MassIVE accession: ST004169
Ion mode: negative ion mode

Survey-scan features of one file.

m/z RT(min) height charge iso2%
323.149 1.79 2.9e6 - -
628.323 1.79 2.8e6 1 -
476.276 1.79 2.7e6 - -
401.180 1.79 2.5e6 - -
387.164 1.79 2.5e6 - -
170.130 1.79 2.3e6 - -
325.128 1.79 2.3e6 - -
357.263 1.79 2.1e6 - -
389.180 1.79 2.1e6 - -
496.268 1.79 2.0e6 - -
401.216 1.79 2.0e6 - -
309.133 1.79 1.9e6 - -
452.276 1.81 2.2e7 1 5
241.143 1.81 1.8e7 1 -
281.138 1.81 8.7e6 1 -
211.133 1.81 8.5e6 1 -
253.107 1.81 8.5e6 1 -
297.133 1.81 8.4e6 1 -
173.117 1.81 7.1e6 - -
331.175 1.81 5.4e6 - -
155.070 1.81 5.1e6 - -
99.044 1.81 5.0e6 - -
327.253 1.81 5.0e6 1 -
163.122 1.81 4.5e6 - -
295.117 1.81 3.4e6 - -
604.323 1.81 3.0e6 1 -
209.117 1.81 2.5e6 - -
243.102 1.81 2.5e6 - -
237.112 1.81 2.4e6 - -
229.179 1.81 2.3e6 - -
251.128 1.81 2.3e6 - -
279.123 1.81 1.9e6 - -
165.127 1.81 1.9e6 - -
556.323 1.84 4.1e7 1 7
228.069 1.84 3.7e7 - -
584.354 1.84 1.3e7 1 -
329.159 1.84 1.3e7 1 -
143.106 1.84 1.1e7 - -
580.323 1.84 8.7e6 1 -
267.123 1.84 7.7e6 1 -
199.133 1.84 7.1e6 - -
239.128 1.84 7.0e6 1 -
313.128 1.84 6.8e6 1 -
317.159 1.84 5.9e6 1 -
343.138 1.84 4.3e6 - -
330.133 1.84 4.1e6 2 -
343.247 1.84 4.0e6 - -
582.339 1.84 3.8e6 - -
435.249 1.84 2.6e6 - -
265.143 1.84 2.0e6 - -
171.119 1.84 2.0e6 - -
355.138 1.84 1.9e6 - -
124.998 1.87 1.3e8 - -
271.118 1.87 3.6e7 1 -
273.097 1.87 2.6e7 1 -
321.042 1.87 2.4e7 1 -
285.133 1.87 1.4e7 1 -
409.234 1.87 1.0e7 1 -
271.154 1.87 6.6e6 - -
299.112 1.87 5.8e6 - -
241.070 1.87 5.7e6 - -
215.164 1.87 4.2e6 - -
359.169 1.87 3.4e6 - -
285.097 1.87 3.4e6 - -
281.102 1.87 3.3e6 - -
437.265 1.87 3.1e6 - -
163.075 1.87 3.1e6 - -
267.086 1.87 3.0e6 - -
202.053 1.87 2.9e6 - -
315.107 1.87 2.6e6 - -
215.127 1.87 2.5e6 - -
311.112 1.87 2.5e6 - -
345.190 1.87 2.1e6 - -
333.154 1.87 1.9e6 - -
257.102 1.90 4.4e7 1 -
227.127 1.90 1.6e7 1 -
243.122 1.90 1.5e7 1 -
165.054 1.90 1.4e7 1 -
287.149 1.90 8.2e6 1 -
269.102 1.90 8.2e6 1 -
283.118 1.90 7.8e6 1 -
361.200 1.90 5.4e6 - -
197.117 1.90 3.4e6 - -
514.282 1.93 8.1e7 1 4
229.107 1.93 5.1e7 1 -
241.107 1.93 3.0e7 1 -
257.138 1.93 2.8e7 1 -
185.117 1.93 2.8e7 1 -
315.143 1.93 1.7e7 1 -
201.112 1.93 1.3e7 1 -
148.951 1.93 1.1e7 - -
301.128 1.93 1.0e7 1 -
129.090 1.93 7.7e6 - -
347.169 1.93 7.4e6 - -
245.138 1.93 6.4e6 1 -
317.123 1.93 5.4e6 - -
345.154 1.93 5.3e6 1 -
159.101 1.93 3.9e6 - -
195.101 1.93 3.7e6 - -
191.070 1.93 3.6e6 - -
